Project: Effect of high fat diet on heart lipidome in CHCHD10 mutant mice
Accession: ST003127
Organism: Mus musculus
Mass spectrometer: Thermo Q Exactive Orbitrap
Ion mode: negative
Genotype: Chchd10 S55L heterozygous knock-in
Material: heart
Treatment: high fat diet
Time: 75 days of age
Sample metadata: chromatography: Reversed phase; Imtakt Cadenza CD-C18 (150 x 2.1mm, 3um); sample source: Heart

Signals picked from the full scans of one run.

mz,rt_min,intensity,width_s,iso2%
280.011,2.00,1.2e5,3,-
237.091,2.00,1.2e5,7,-
732.877,2.00,1.2e5,6,-
510.030,2.00,1.1e5,6,-
307.073,2.00,7.0e4,6,-
661.002,2.00,6.6e4,6,-
381.965,2.00,6.6e4,8,-
535.154,2.02,5.4e5,7,-
289.068,2.02,4.8e5,8,-
293.049,2.02,4.7e5,6,-
573.110,2.02,4.7e5,7,-
365.050,2.02,4.1e5,9,-
389.131,2.02,3.8e5,6,-
302.066,2.02,3.7e5,7,-
391.104,2.02,3.2e5,5,-
372.105,2.02,3.0e5,6,-
283.068,2.02,2.6e5,9,-
387.032,2.02,2.1e5,7,-
348.105,2.02,1.9e5,5,-
302.052,2.02,1.7e5,12,-
471.071,2.02,1.6e5,9,-
260.072,2.02,1.6e5,7,-
295.065,2.02,1.4e5,6,-
698.125,2.02,1.4e5,5,-
396.116,2.02,1.4e5,6,-
221.984,2.02,1.3e5,6,-
352.082,2.02,1.3e5,7,-
323.060,2.02,1.2e5,5,-
557.136,2.02,1.1e5,5,-
615.052,2.02,1.1e5,5,-
462.192,2.02,1.1e5,8,-
555.059,2.02,1.0e5,6,-
712.974,2.02,5.3e4,10,-
312.095,2.04,4.6e5,8,-
265.019,2.04,4.4e5,7,-
298.024,2.04,4.0e5,7,-
316.034,2.04,3.3e5,6,-
403.006,2.04,2.7e5,9,-
514.284,2.04,1.9e5,7,-
298.002,2.04,1.6e5,5,-
242.079,2.04,1.6e5,16,-
292.067,2.04,9.7e4,7,-
250.021,2.04,9.4e4,10,-
266.089,2.04,8.7e4,7,-
310.078,2.04,8.3e4,6,-
232.930,2.04,7.8e4,5,-
276.041,2.06,3.4e5,7,-
248.040,2.06,2.0e5,6,-
320.062,2.06,1.1e5,7,-
313.997,2.06,1.1e5,5,-
293.013,2.06,7.8e4,5,-
300.049,2.06,7.1e4,8,-
785.154,2.06,6.4e4,17,-
356.121,2.07,2.0e5,6,-
248.925,2.07,1.3e5,7,-
250.922,2.07,1.0e5,6,-
210.983,2.07,9.3e4,7,-
249.062,2.07,8.7e4,6,-
460.176,2.07,5.0e4,7,-
263.041,2.09,5.9e5,13,-
251.995,2.09,5.4e5,7,8
395.061,2.09,3.7e5,7,-
247.063,2.09,3.0e5,6,-
236.021,2.09,2.8e5,8,-
208.986,2.09,2.5e5,14,-
357.106,2.09,2.3e5,12,-
258.050,2.09,2.1e5,7,-
379.087,2.09,1.9e5,7,-
343.118,2.09,1.4e5,7,-
332.097,2.09,1.3e5,8,-
245.048,2.09,9.8e4,5,-
274.033,2.09,9.7e4,7,-
392.120,2.09,9.4e4,7,-
342.088,2.09,8.3e4,8,-
257.076,2.09,7.9e4,7,-
216.069,2.09,6.8e4,7,-
311.990,2.09,6.3e4,7,-
277.074,2.11,2.7e5,8,-
231.032,2.11,1.9e5,6,-
201.038,2.11,1.5e5,7,-
224.958,2.11,1.3e5,9,-
273.050,2.11,1.1e5,6,-
365.091,2.11,8.4e4,7,-
347.079,2.11,7.0e4,6,-
370.137,2.11,6.0e4,7,-
341.080,2.11,5.7e4,5,-
349.095,2.11,5.5e4,7,-
418.093,2.11,5.4e4,9,-
359.125,2.13,1.2e5,9,-
243.068,2.13,7.8e4,7,-
276.078,2.13,5.0e4,7,-
277.123,2.15,4.4e5,10,5
313.100,2.15,1.6e5,8,-
331.085,2.15,1.3e5,7,-
391.116,2.15,7.9e4,8,-
315.097,2.15,6.5e4,8,-
402.138,2.15,6.1e4,7,-
323.099,2.17,3.7e5,10,-
355.110,2.17,1.6e5,8,-
279.072,2.17,1.0e5,8,-
444.149,2.17,6.8e4,8,-
367.155,2.17,5.9e4,8,-
319.133,2.17,5.1e4,7,-
269.044,2.19,2.9e5,10,34
347.059,2.19,2.2e5,18,-
261.135,2.19,1.2e5,7,-
233.067,2.19,1.1e5,11,-
409.165,2.21,6.7e4,10,-
514.285,2.23,1.9e5,10,-
298.943,2.23,9.6e4,6,-
272.078,2.25,5.3e4,6,-
659.396,2.29,7.1e4,6,-
329.115,2.37,1.1e5,8,-
369.229,2.41,1.4e5,13,-
242.177,2.60,1.8e5,10,-
313.120,2.60,7.2e4,27,-
447.135,2.64,1.3e5,10,-
329.234,2.70,1.6e5,10,-
353.234,2.70,8.6e4,10,-
581.242,3.19,9.0e4,12,10
410.222,3.29,5.0e5,7,30
785.476,3.29,1.9e5,7,41
499.261,3.29,1.4e5,10,-
464.277,3.29,1.0e5,10,-
472.223,3.29,9.0e4,8,-
488.239,3.31,6.7e4,12,-
329.048,3.45,4.6e5,9,6
375.053,3.45,1.7e5,9,6
392.044,3.45,1.3e5,9,8
365.024,3.45,9.4e4,9,37
581.242,3.53,2.4e5,11,9
431.185,3.76,4.0e5,9,4
448.175,3.76,2.0e5,9,4
421.156,3.76,1.6e5,9,31
311.223,3.78,6.3e4,41,-
661.278,3.84,9.1e4,12,8
297.153,3.92,3.5e5,19,6
265.148,3.94,4.7e5,9,4
350.126,3.94,5.2e4,9,-
390.241,4.13,8.3e4,10,-
643.290,4.25,5.5e5,9,8
581.242,4.25,7.1e4,10,-
590.251,4.29,8.9e4,10,-
610.316,4.31,5.6e4,9,-
586.316,4.42,1.5e5,8,-
295.228,4.42,5.0e4,13,-
739.248,4.44,3.3e5,10,10
749.247,4.44,2.3e5,10,10
755.264,4.44,2.2e5,8,-
1239.585,4.44,2.1e5,6,24
704.268,4.44,2.0e5,10,11
703.250,4.44,1.5e5,7,-
817.235,4.44,1.1e5,10,-
1261.567,4.44,8.9e4,7,-
807.236,4.44,8.4e4,10,-
755.222,4.44,7.4e4,8,-
801.219,4.44,7.0e4,8,-
837.226,4.44,6.5e4,10,67
718.207,4.44,6.1e4,7,-
717.258,4.44,5.7e4,8,-
231.932,4.46,1.3e5,13,-
771.238,4.46,8.9e4,8,-
677.248,4.46,8.2e4,10,35
859.210,4.46,5.2e4,8,-
719.214,4.48,9.0e4,10,73
823.252,4.48,5.1e4,10,-
544.269,4.50,2.1e5,10,10
239.165,4.50,6.4e4,8,-
522.263,4.54,9.5e4,8,-
309.175,4.56,1.2e5,9,-
379.156,4.56,7.0e4,15,-
663.277,4.58,9.3e4,9,-
396.147,4.58,8.5e4,23,-
555.274,4.60,1.7e5,9,6
279.164,4.60,1.2e5,10,-
520.269,4.62,1.0e5,11,-
498.263,4.62,7.4e4,9,-
645.306,4.64,3.1e5,10,10
512.300,4.68,7.2e4,9,-
570.285,4.70,6.5e4,9,-
562.316,4.74,2.0e5,11,6
531.274,4.82,1.3e5,10,-
353.201,4.86,6.0e4,11,-
317.213,4.88,6.1e4,10,-
575.261,4.95,1.3e5,8,-
474.262,4.96,9.2e4,11,-
627.232,4.96,5.2e4,6,-
828.249,4.98,6.6e4,11,42
1074.608,4.98,6.5e4,6,-
726.312,4.98,5.0e4,9,-
512.299,5.00,3.5e5,8,-
816.294,5.00,9.6e4,9,-
757.255,5.00,9.0e4,11,-
765.293,5.00,8.4e4,11,-
878.263,5.00,7.7e4,11,-
397.226,5.00,7.7e4,8,-
1196.654,5.00,7.1e4,8,-
460.328,5.00,6.3e4,17,-
727.297,5.00,6.1e4,11,-
722.261,5.00,5.9e4,11,-
